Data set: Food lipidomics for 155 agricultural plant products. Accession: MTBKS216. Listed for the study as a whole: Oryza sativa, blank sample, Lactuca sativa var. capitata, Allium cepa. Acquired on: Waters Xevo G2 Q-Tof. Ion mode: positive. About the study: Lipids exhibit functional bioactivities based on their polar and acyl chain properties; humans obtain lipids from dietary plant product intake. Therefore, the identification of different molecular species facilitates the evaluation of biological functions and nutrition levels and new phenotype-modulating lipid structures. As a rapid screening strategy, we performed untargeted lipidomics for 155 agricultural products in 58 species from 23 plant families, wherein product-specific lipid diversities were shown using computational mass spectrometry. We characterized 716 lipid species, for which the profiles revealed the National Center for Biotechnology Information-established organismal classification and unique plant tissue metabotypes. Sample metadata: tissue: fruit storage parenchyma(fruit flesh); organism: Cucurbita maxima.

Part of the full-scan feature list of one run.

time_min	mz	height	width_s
2.37	584.433	5.0e2	2
2.37	840.520	4.5e2	2
2.37	904.521	3.1e2	3
2.38	677.471	8.0e2	3
2.38	993.584	6.0e2	4
2.38	711.424	6.0e2	1
2.38	806.533	5.5e2	2
2.38	803.489	3.1e2	3
2.38	831.568	9.3e2	2
2.38	694.466	3.9e2	3
2.38	391.288	3.4e2	3
2.38	796.558	2.9e2	4
2.39	811.540	1.2e3	5
2.39	190.954	1.0e3	5
2.39	678.471	9.1e2	4
2.39	326.306	7.8e2	2
2.39	581.400	7.6e2	3
2.39	928.559	5.3e2	1
2.39	980.598	4.5e2	2
2.39	836.533	3.8e2	1
2.39	1151.687	2.9e2	2
2.39	989.628	7.0e2	2
2.39	129.103	3.8e2	2
2.39	848.538	3.4e2	3
2.40	618.424	1.4e3	3
2.40	803.529	9.2e2	2
2.40	825.564	5.2e2	4
2.40	602.423	4.9e2	4
2.40	990.615	4.1e2	2
2.40	711.446	5.7e2	2
2.40	788.509	3.8e2	1
2.40	628.462	3.8e2	4
2.40	706.499	3.6e2	3
2.40	716.491	3.4e2	3
2.40	720.490	2.9e2	2
2.41	858.542	7.3e2	5
2.41	568.383	4.8e2	2
2.41	699.468	4.0e2	2
2.41	300.284	3.2e2	1
2.41	527.394	3.1e2	4
2.41	789.511	1.5e3	6
2.41	804.546	1.0e3	2
2.41	524.372	1.0e3	4
2.41	831.521	9.7e2	2
2.41	1150.690	6.9e2	4
2.41	953.575	5.6e2	2
2.41	618.443	4.8e2	2
2.41	865.521	3.6e2	2
2.41	980.632	3.5e2	3
2.41	1295.730	2.9e2	2
2.41	840.545	1.1e3	11
2.41	144.983	9.0e2	2
2.41	991.556	7.4e2	2
2.41	1002.612	5.9e2	1
2.41	865.573	5.7e2	3
2.41	807.524	4.4e2	2
2.41	809.496	3.5e2	3
2.42	803.512	7.0e2	6
2.42	834.577	5.2e2	2
2.42	821.544	5.1e2	3
2.42	1005.629	3.6e2	4
2.42	846.570	1.4e3	3
2.42	790.515	1.0e3	6
2.42	627.466	8.4e2	7
2.42	861.576	8.2e2	6
2.42	740.508	6.9e2	4
2.42	1150.674	6.9e2	3
2.42	850.533	6.6e2	2
2.42	691.497	4.8e2	2
2.42	1020.597	4.5e2	4
2.42	650.448	3.7e2	2
2.43	844.599	1.6e3	4
2.43	829.530	1.2e3	4
2.43	594.277	8.5e2	4
2.43	848.575	7.3e2	7
2.43	960.591	1.1e3	4
2.43	704.475	4.8e2	6
2.43	809.585	4.6e2	2
2.43	695.476	3.0e2	2
2.43	882.552	3.0e2	3
2.43	1310.699	2.9e2	3
2.44	599.406	8.0e2	1
2.44	179.105	6.3e2	3
2.44	170.129	6.2e2	8
2.44	585.430	5.7e2	2
2.44	744.489	5.0e2	5
2.44	965.553	3.8e2	4
2.44	962.618	3.4e2	4
2.44	804.538	1.6e3	6
2.44	832.545	9.2e2	4
2.44	847.598	7.0e2	3
2.44	1006.633	4.6e2	5
2.44	704.513	4.0e2	1
2.44	816.539	3.9e2	3
2.44	851.571	3.6e2	3
2.45	851.542	6.7e2	5
2.45	631.492	5.5e2	3
2.45	967.552	3.9e2	3
2.45	964.623	3.2e2	3
2.46	785.510	1.3e3	5
2.46	1294.731	8.4e2	2
2.46	410.327	3.5e2	2
2.47	846.545	8.0e2	2
2.47	849.557	7.4e2	2
2.47	846.606	5.0e2	3
2.47	984.594	4.2e2	3
2.47	770.531	4.0e2	4
2.47	1295.685	3.0e2	4
2.47	265.253	9.1e2	4
2.47	808.576	7.3e2	2
2.47	792.539	6.0e2	2
2.47	1004.608	5.5e2	4
2.48	788.534	1.6e3	5
2.48	860.570	1.6e3	4
2.48	846.588	1.3e3	3
2.48	849.542	9.4e2	5
2.48	618.425	7.0e2	5
2.48	331.285	4.8e2	3
2.48	1022.626	4.2e2	2
2.48	827.584	2.9e2	2
2.48	353.261	2.9e2	3
2.48	820.543	1.1e3	4
2.48	831.550	1.1e3	4
2.48	821.537	7.3e2	1
2.48	862.589	5.2e2	5
2.48	866.527	4.2e2	4
2.48	978.597	3.0e2	3
2.49	313.270	7.1e2	3
2.49	678.485	6.1e2	3
2.49	838.558	5.0e2	8
2.49	809.519	4.7e2	3
2.49	828.610	3.1e2	3
2.49	613.481	1.4e3	3
2.49	565.407	9.5e2	2
2.49	806.511	7.9e2	2
2.49	850.577	6.0e2	1
2.49	776.514	5.7e2	5
2.49	609.458	4.3e2	2
2.49	591.256	4.0e2	3
2.49	768.482	3.7e2	2
2.49	744.472	2.9e2	2
2.50	802.522	1.4e3	9
2.50	811.527	1.4e3	5
2.50	789.536	1.1e3	5
2.50	567.377	1.1e3	2
2.50	827.509	1.1e3	4
2.50	147.931	1.0e3	17
2.50	834.567	9.7e2	2
2.50	599.415	8.7e2	3
2.50	625.442	4.2e2	2
2.50	816.558	4.0e2	3
2.50	991.641	3.4e2	9
2.50	1009.592	3.3e2	3
2.50	987.591	1.2e3	2
2.50	986.614	1.2e3	5
2.50	805.533	9.1e2	2
2.50	171.102	5.3e2	3
2.50	271.271	4.6e2	2
2.50	850.517	4.5e2	3
2.50	832.566	8.8e2	6
2.50	1157.670	5.4e2	3
2.50	800.516	5.1e2	5
2.50	664.464	4.9e2	3
2.50	603.459	4.5e2	3
2.50	689.501	4.4e2	2
2.50	581.402	3.0e2	3
2.50	617.414	3.0e2	5
2.51	585.428	1.0e3	11
2.51	806.550	7.8e2	3
2.51	742.460	7.8e2	5
2.51	630.477	7.0e2	2
2.51	593.279	6.7e2	3
2.51	170.129	6.5e2	8
2.51	864.516	3.5e2	5
2.51	816.584	3.4e2	3
2.51	770.501	3.0e2	2
2.51	792.531	1.2e3	3
2.51	843.563	1.0e3	4
2.51	773.513	9.0e2	3
2.51	643.457	7.8e2	4
2.51	808.543	7.6e2	3
2.51	835.591	7.6e2	2
2.51	849.567	6.2e2	3
2.51	865.538	4.9e2	3
2.52	1158.012	8.4e2	3
2.52	1158.684	7.1e2	3
2.52	863.565	6.0e2	3
2.52	1131.659	5.6e2	2
2.52	851.562	4.6e2	4
2.52	796.537	2.9e2	11
2.52	1149.656	1.4e3	1
2.52	858.551	7.7e2	1
2.52	850.597	5.7e2	2
2.52	839.522	4.2e2	4
2.52	303.288	3.9e2	2
2.52	848.494	3.6e2	4
2.53	379.286	1.4e3	2
2.53	826.524	1.4e3	2
2.53	603.434	1.1e3	11
2.53	611.467	1.0e3	7
2.53	1137.630	1.0e3	4
2.53	691.467	7.8e2	4
2.53	827.497	6.5e2	2
2.53	808.498	5.2e2	3
2.53	849.517	5.1e2	2
2.53	804.539	4.7e2	2
2.53	870.527	4.5e2	2
2.53	1152.705	4.2e2	2
2.53	863.508	2.9e2	1
2.53	710.484	2.8e2	2
2.53	567.387	1.1e3	2
2.53	188.961	7.0e2	2
2.53	1130.657	6.2e2	3
2.53	718.471	5.7e2	3
2.53	190.954	4.1e2	3
2.53	809.538	3.7e2	2
2.53	196.999	3.5e2	2
2.53	997.620	3.2e2	2
2.54	802.534	1.2e3	2
2.54	831.560	7.2e2	3
2.54	827.582	7.1e2	2
2.54	987.609	6.4e2	3
2.54	630.488	6.3e2	3
2.54	627.459	5.5e2	5
2.54	645.480	4.6e2	2
2.54	859.577	3.5e2	3
2.54	1153.631	7.3e2	1
2.54	831.574	6.4e2	2
2.54	271.278	6.2e2	6
2.54	806.497	5.4e2	2
2.54	433.308	5.4e2	3
2.54	1154.615	4.3e2	3
2.54	870.581	4.3e2	3
2.54	616.407	3.8e2	2
2.54	586.443	3.2e2	2
2.54	1006.643	2.8e2	2
2.54	989.624	1.4e3	6
2.54	990.606	6.2e2	2
2.54	832.520	3.8e2	2
2.54	618.413	3.1e2	4
2.55	846.535	9.3e2	2
2.55	787.524	9.2e2	3
2.55	599.406	6.6e2	4
2.55	710.467	4.9e2	2
2.55	776.547	7.4e2	2
2.55	833.561	7.0e2	3
2.55	618.433	6.1e2	3
2.55	1004.627	5.8e2	5
2.55	838.514	3.9e2	3
2.55	790.515	3.8e2	5
2.55	391.288	3.1e2	3
2.56	807.544	6.5e2	3
2.56	841.560	6.2e2	2
2.56	744.463	4.0e2	4
2.56	371.097	3.5e2	2
2.56	694.460	3.5e2	1
2.56	1134.676	1.2e3	4
2.56	843.572	1.1e3	2
2.56	826.541	1.0e3	2
2.56	820.536	8.3e2	3
2.56	850.570	7.5e2	2
2.56	858.571	7.1e2	1
2.56	594.412	6.0e2	6
2.56	847.581	6.0e2	2
2.56	859.545	4.7e2	2
2.56	688.505	4.5e2	2
2.56	586.429	3.4e2	2
2.57	1150.662	1.0e3	2
2.57	147.934	6.7e2	3
2.57	391.279	3.8e2	2
2.57	676.469	3.5e2	3
2.57	993.576	1.3e3	5
2.57	1152.690	6.3e2	1
2.58	842.578	1.6e3	1
2.58	1133.644	9.7e2	1
2.58	188.956	8.8e2	6
2.58	695.441	8.7e2	2
2.58	565.403	7.8e2	2
2.58	1138.633	7.6e2	5
2.58	609.444	6.4e2	4
2.58	744.481	5.8e2	3
2.58	1005.608	5.2e2	1
2.58	593.272	4.4e2	3
2.58	149.024	4.3e2	3
2.58	852.557	3.7e2	5
2.58	970.610	3.2e2	2
2.58	147.931	9.3e2	3
2.58	594.404	4.3e2	2
2.58	823.520	4.2e2	3
2.58	836.566	4.0e2	3
2.58	611.491	2.9e2	2
2.59	339.287	9.9e2	3
2.59	858.550	9.2e2	1
2.59	645.469	6.0e2	2
2.59	171.147	5.1e2	3
2.59	374.324	4.9e2	2
2.59	1137.609	4.7e2	2
2.59	829.586	4.6e2	2
2.59	567.356	4.5e2	3
2.59	784.478	2.9e2	2
2.59	791.535	1.5e3	2
2.59	603.461	9.1e2	1
2.59	808.523	8.1e2	11
2.59	829.494	7.2e2	2
2.59	688.478	5.4e2	3
2.59	826.505	4.9e2	3
2.59	745.471	3.8e2	3
2.59	702.483	3.6e2	2
2.59	1004.650	3.1e2	1
2.59	423.307	3.0e2	2
2.59	830.515	8.4e2	2
2.59	599.411	8.0e2	2
2.59	1153.700	4.7e2	5
2.59	630.478	3.9e2	2
2.59	841.540	3.8e2	1
2.59	1134.719	3.4e2	3
2.60	832.582	9.9e2	2
2.60	802.543	6.8e2	1
2.60	992.611	4.3e2	2
2.60	609.456	3.8e2	3
2.60	991.630	6.0e2	4
2.60	631.488	4.4e2	6
2.60	867.579	3.6e2	3
2.60	849.543	3.2e2	2
2.60	409.275	3.1e2	3
2.61	825.562	1.1e3	5
2.61	393.298	9.7e2	3
2.61	808.554	9.2e2	2
2.61	716.487	1.6e3	4
2.61	717.501	8.3e2	1
2.61	693.453	3.8e2	3
2.61	995.603	3.7e2	4
2.61	695.451	3.2e2	2
2.61	710.483	3.0e2	2
2.61	1150.703	2.9e2	1
2.62	717.479	6.2e2	2
2.62	847.498	5.6e2	2
2.62	834.577	5.2e2	4
2.62	815.513	4.6e2	2
2.62	659.455	3.1e2	2
2.62	989.642	1.0e3	1
2.62	585.415	9.8e2	2
2.62	802.518	6.6e2	3
2.62	816.546	6.2e2	1
2.62	807.528	6.0e2	5
2.62	283.265	3.8e2	3
2.62	1004.619	3.2e2	2
2.63	688.493	8.4e2	3
2.63	1312.716	7.7e2	2
2.63	818.556	5.1e2	3
2.63	845.488	4.3e2	2
2.63	821.528	3.4e2	4
2.63	1130.646	3.2e2	4
2.63	826.553	1.6e3	3
2.63	603.426	1.0e3	1
2.63	147.925	6.5e2	1
2.63	823.552	4.6e2	3
2.63	865.587	3.8e2	2
2.63	848.582	7.3e2	2
2.63	271.274	6.8e2	6
2.63	989.608	6.5e2	3
2.63	1016.631	4.8e2	2
2.64	271.280	7.6e2	1
2.64	737.475	6.8e2	2
2.64	830.506	5.9e2	4
2.64	756.500	3.5e2	3
2.64	723.458	3.0e2	3
2.64	844.565	9.0e2	2
2.64	827.552	6.5e2	2
2.64	859.553	5.5e2	3
2.64	575.421	5.4e2	2
2.64	645.471	4.4e2	2
2.64	863.600	3.6e2	1
2.64	756.538	2.9e2	3
2.65	1296.737	1.2e3	6
2.65	1312.736	1.1e3	2
2.65	856.526	6.2e2	4
2.65	391.281	5.3e2	2
2.65	884.562	4.5e2	2
2.65	804.530	4.3e2	2
2.65	718.497	4.1e2	6
2.65	796.532	3.8e2	2
2.65	789.506	3.0e2	3
2.65	567.387	6.9e2	2
2.65	717.493	5.5e2	2
2.65	832.506	5.2e2	2
2.65	862.586	4.7e2	3
2.65	840.582	4.6e2	2
2.65	798.516	3.9e2	2
2.65	728.487	3.8e2	2
2.66	823.514	5.5e2	3
2.66	977.574	5.2e2	4
2.66	802.554	4.1e2	3
2.66	858.573	3.9e2	6
2.66	841.551	3.4e2	1
2.66	755.492	3.4e2	2
2.66	847.517	7.5e2	3
2.66	680.517	4.9e2	3
2.66	739.496	4.8e2	2
2.66	849.615	4.5e2	2
